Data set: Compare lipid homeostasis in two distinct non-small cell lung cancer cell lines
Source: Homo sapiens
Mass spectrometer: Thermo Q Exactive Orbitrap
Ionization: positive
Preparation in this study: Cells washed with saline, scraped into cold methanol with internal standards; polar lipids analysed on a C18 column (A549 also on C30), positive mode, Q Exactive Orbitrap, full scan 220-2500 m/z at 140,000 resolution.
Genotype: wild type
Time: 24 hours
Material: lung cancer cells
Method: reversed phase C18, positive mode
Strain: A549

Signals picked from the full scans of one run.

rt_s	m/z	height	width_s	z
650	811.5601	2.9e5	3	-
650	796.5051	2.4e5	3	-
651	546.4869	2.0e6	18	1
651	777.5338	2.0e6	5	-
651	584.5413	1.3e6	9	-
651	787.5667	1.1e6	6	-
651	785.5606	9.4e5	6	-
651	579.5248	9.4e5	10	-
651	783.5533	8.2e5	9	-
651	786.5633	8.1e5	5	-
651	799.5171	6.9e5	5	1
651	774.5248	6.9e5	4	1
651	784.5565	6.7e5	6	-
651	671.4732	4.0e5	3	-
651	695.4424	3.5e5	6	-
651	808.5099	3.1e5	15	-
651	780.5400	8.6e5	18	-
651	668.4637	8.2e5	6	1
651	671.6066	5.6e5	7	1
651	808.5506	2.4e5	4	-
651	656.5085	2.4e5	5	-
652	866.5737	1.8e6	9	1
652	469.3643	1.5e6	5	1
652	618.5834	1.3e6	9	1
652	885.5451	1.2e6	8	-
652	469.3279	1.2e6	11	-
652	611.5607	5.5e5	9	-
652	637.3062	5.3e5	6	-
652	863.5637	4.0e5	9	1
652	803.5275	3.7e5	5	-
652	750.5035	3.4e5	16	1
652	722.5102	2.7e5	9	-
653	819.5586	2.6e6	5	1
653	699.5404	2.0e6	4	-
653	605.5405	1.6e6	9	-
653	739.5468	1.5e6	9	1
653	733.5252	1.3e6	7	-
653	615.5737	8.8e5	9	-
653	620.5901	7.6e5	9	1
653	613.5669	7.0e5	9	-
653	743.5625	6.7e5	8	1
653	883.5998	6.4e5	9	1
653	622.5974	4.1e5	9	-
653	747.5732	3.2e5	9	-
653	749.5806	2.9e5	8	-
654	936.5503	2.9e6	8	1
654	735.5329	2.2e6	9	1
654	734.5298	1.6e6	9	-
654	616.5770	1.5e6	9	1
654	614.5706	1.3e6	9	-
654	732.5244	1.3e6	9	-
654	662.5699	1.2e6	6	-
654	664.5773	1.2e6	6	-
654	660.5647	8.2e5	5	-
654	666.5829	7.9e5	4	1
654	944.5739	7.4e5	9	1
654	685.5856	7.0e5	7	1
654	931.5976	6.5e5	5	-
654	683.5778	6.0e5	6	1
654	668.5901	5.5e5	4	-
654	536.3678	4.5e5	39	-
654	948.5904	4.4e5	6	-
654	798.5611	4.3e5	23	-
654	691.6055	3.1e5	4	-
654	811.5195	2.9e5	4	-
654	769.7098	2.9e5	34	-
654	879.8117	2.8e5	33	-
655	651.5331	3.3e6	5	1
655	933.5377	2.1e6	9	-
655	728.5197	1.6e6	14	-
655	447.3457	1.6e6	16	1
655	935.5414	1.5e6	8	-
655	612.5643	1.0e6	9	-
655	663.5738	8.6e5	5	-
655	661.5675	7.5e5	4	-
655	449.3592	6.4e5	8	-
655	943.5706	5.5e5	9	-
655	681.5701	4.4e5	6	-
655	950.8166	4.1e5	25	-
655	827.5886	3.5e5	9	-
656	492.4254	1.9e6	93	1
656	729.6032	1.4e6	8	-
656	427.3771	1.4e6	6	1
656	1799.1111	1.4e6	5	1
656	924.2682	1.3e6	5	1
656	341.3042	1.1e6	13	1
656	344.3141	6.9e5	7	-
656	1811.1485	5.4e5	3	-
656	606.3016	4.6e5	6	-
656	361.2726	4.1e5	5	-
656	810.5630	3.8e5	9	-
656	303.2162	3.4e5	35	-
656	1821.0888	3.2e5	5	-
656	917.9467	3.2e5	23	-
656	360.3618	2.8e5	66	-
656	907.9137	2.8e5	18	-
657	917.5723	3.4e6	8	-
657	897.5962	3.4e6	5	-
657	725.5909	3.1e6	7	1
657	896.5931	3.1e6	6	-
657	902.6131	3.1e6	6	1
657	693.5719	2.1e6	4	1
657	915.6257	1.6e6	6	1
657	925.5161	1.3e6	5	1
657	928.5262	1.0e6	6	1
657	919.6388	9.8e5	5	1
657	802.5957	9.7e5	7	1
657	586.3326	7.5e5	6	-
657	805.6042	7.3e5	7	1
657	583.3232	7.0e5	5	-
657	738.5046	6.7e5	7	1
657	741.5168	6.6e5	4	-
657	502.2914	5.6e5	7	-
657	269.2257	5.3e5	5	-
657	603.2913	5.3e5	5	-
657	505.3019	5.1e5	7	-
657	1808.1398	5.0e5	4	1
657	661.6157	4.5e5	21	-
657	1779.1302	4.5e5	4	1
657	1813.1554	4.5e5	3	-
657	1796.0978	4.3e5	3	-
657	809.5602	4.2e5	15	-
657	731.6118	4.2e5	9	-
657	875.8600	3.7e5	21	-
657	796.5472	3.6e5	15	-
657	779.5821	3.2e5	10	-
657	879.8729	3.0e5	8	-
657	913.9335	3.0e5	13	-
657	909.9201	2.9e5	14	-
657	869.5517	2.8e5	6	-
657	934.5377	2.9e6	10	-
657	876.8006	2.1e6	45	1
657	913.6173	1.0e6	5	1
657	703.6031	7.3e5	3	-
657	772.5510	6.7e5	10	1
657	679.4476	5.4e5	8	-
657	941.5648	4.8e5	7	-
657	663.4523	4.2e5	38	-
657	1824.1012	3.6e5	5	1
657	807.5535	3.6e5	12	-
657	672.5401	3.5e5	11	-
657	794.5297	3.4e5	6	-
657	572.4877	3.0e5	102	-
658	471.4037	1.4e6	83	-
658	667.5612	1.3e6	5	1
658	398.3407	9.7e5	11	-
658	999.8682	6.8e5	5	1
658	942.5666	6.4e5	9	-
658	775.5681	5.9e5	18	-
658	594.4844	4.1e5	5	-
658	600.5191	3.5e5	51	-
659	752.6468	3.0e6	5	1
659	931.5270	2.8e6	9	1
659	674.5826	2.5e6	5	-
659	271.3118	7.5e5	4	-
659	495.5252	5.3e5	4	-
659	662.4747	3.9e5	6	-
659	799.5637	2.9e5	24	-
659	919.9534	2.7e5	17	-
659	989.4859	2.6e5	5	-
660	531.5465	2.4e6	5	1
660	781.5463	2.2e6	12	1
660	692.5928	2.1e6	5	-
660	1408.1733	1.6e6	3	1
660	615.5337	1.6e6	6	1
660	618.5437	1.3e6	6	1
660	789.5741	8.8e5	6	1
660	512.5299	8.4e5	4	-
660	787.5203	6.9e5	13	-
660	788.5724	6.7e5	4	-
660	646.5662	5.0e5	15	-
660	900.5556	4.2e5	4	-
660	992.4946	3.7e5	13	-
660	876.5570	3.4e5	4	-
660	902.5674	2.7e5	9	-
660	682.5228	2.6e5	3	-
660	683.6551	2.4e5	15	-
661	714.5766	2.9e6	4	-
661	778.5367	1.5e6	16	-
661	897.5449	5.9e5	4	-
661	617.5401	5.6e5	6	-
661	768.5449	4.7e5	19	-
661	803.5280	3.9e5	5	-
661	591.5337	3.1e5	7	-
662	695.5318	3.4e6	6	1
662	700.5487	2.1e6	6	-
662	765.5360	1.8e6	15	1
662	699.5456	1.7e6	6	-
662	714.5057	1.5e6	6	-
662	698.5416	1.5e6	6	-
662	705.5648	1.2e6	5	-
662	704.5612	1.1e6	3	-
662	594.5442	9.0e5	9	1
662	717.5161	8.0e5	5	1
662	716.5188	7.6e5	7	-
662	707.5717	7.4e5	3	-
662	239.1055	7.3e5	95	-
662	882.7599	6.3e5	13	-
662	769.5479	5.5e5	17	-
662	770.5528	5.0e5	14	-
